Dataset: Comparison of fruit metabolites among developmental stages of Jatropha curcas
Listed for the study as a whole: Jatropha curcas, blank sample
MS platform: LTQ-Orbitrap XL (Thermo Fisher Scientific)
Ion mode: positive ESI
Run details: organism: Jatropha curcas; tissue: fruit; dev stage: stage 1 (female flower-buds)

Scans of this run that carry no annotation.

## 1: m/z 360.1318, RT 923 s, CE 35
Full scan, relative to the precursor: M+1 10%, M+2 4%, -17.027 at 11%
# large (40-100%)
180.894 / 342.042
# medium (10-40%)
213.155 / 342.739
# small (0-10%)
117.019 / 134.954 / 148.181 / 163.067 / 185.165 / 340.668

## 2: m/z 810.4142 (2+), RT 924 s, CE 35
# large (40-100%)
680.036 / 736.571
# medium (10-40%)
666.120 / 681.074 / 737.523 / 787.818 / 788.631 / 801.716 / 1164.390 / 1165.530
# small (0-10%)
308.176 / 456.173 / 667.095 / 671.538 / 722.443 / 723.159 / 728.096 / 793.217 / 794.144 / 802.586 / 994.437 / 995.379 / 1065.531 / 1066.457 / 1166.510 / 1221.415 / 1222.517

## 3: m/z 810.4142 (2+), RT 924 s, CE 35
# large (40-100%)
736.611
# medium (10-40%)
666.115 / 679.856 / 680.615 / 722.666 / 737.622 / 802.110 / 1164.449 / 1165.447
# small (0-10%)
308.199 / 439.192 / 456.174 / 538.333 / 667.115 / 723.458 / 727.716 / 787.821 / 788.620 / 793.088 / 793.797 / 801.474 / 994.439 / 995.424 / 1065.464 / 1066.450 / 1067.427 / 1166.561 / 1221.559 / 1222.530

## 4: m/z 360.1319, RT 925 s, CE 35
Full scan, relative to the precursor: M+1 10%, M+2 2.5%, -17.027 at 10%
# large (40-100%)
180.895 / 342.367
# small (0-10%)
117.075 / 134.967 / 162.928 / 213.046 / 227.048 / 228.165 / 340.270

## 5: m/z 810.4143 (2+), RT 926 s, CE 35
# large (40-100%)
679.902 / 680.526 / 736.392 / 737.113
# medium (10-40%)
665.861 / 722.382 / 723.043 / 788.118 / 802.017 / 1065.460 / 1164.479 / 1165.508 / 1221.480
# small (0-10%)
308.183 / 439.065 / 456.294 / 538.234 / 555.318 / 626.311 / 666.514 / 681.506 / 727.389 / 728.141 / 789.118 / 793.369 / 794.022 / 801.365 / 994.411 / 995.486 / 1066.463 / 1166.531 / 1222.558 / 1223.584 / 1358.658

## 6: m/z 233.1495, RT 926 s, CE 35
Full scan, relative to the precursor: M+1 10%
# large (40-100%)
187.138 / 215.071
# medium (10-40%)
74.045 / 132.067
# small (0-10%)
86.052 / 169.133 / 174.158 / 188.148 / 191.045 / 216.107

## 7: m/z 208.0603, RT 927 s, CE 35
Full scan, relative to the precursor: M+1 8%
# large (40-100%)
189.972
# medium (10-40%)
162.020 / 190.980
# small (0-10%)
163.033

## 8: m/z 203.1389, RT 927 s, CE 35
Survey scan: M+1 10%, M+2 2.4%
# large (40-100%)
132.121 / 157.093
# medium (10-40%)
174.947 / 185.026
# small (0-10%)
86.035 / 88.984 / 106.992 / 132.996 / 147.010

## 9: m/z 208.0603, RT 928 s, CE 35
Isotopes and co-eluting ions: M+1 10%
# large (40-100%)
189.979
# medium (10-40%)
162.093 / 191.078
# small (0-10%)
163.133

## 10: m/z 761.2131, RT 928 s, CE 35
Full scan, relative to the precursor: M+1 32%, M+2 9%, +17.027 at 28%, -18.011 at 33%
# large (40-100%)
581.135 / 742.816
# medium (10-40%)
563.074 / 725.167
# small (0-10%)
461.126 / 545.069 / 598.793 / 622.603 / 640.910 / 724.467 / 741.824

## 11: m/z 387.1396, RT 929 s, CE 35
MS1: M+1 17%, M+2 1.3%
# large (40-100%)
208.181

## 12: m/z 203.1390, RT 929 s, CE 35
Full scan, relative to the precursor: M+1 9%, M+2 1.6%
# large (40-100%)
132.086 / 157.074
# medium (10-40%)
130.977 / 133.037 / 147.014 / 174.904 / 185.015
# small (0-10%)
86.073 / 88.970 / 106.988
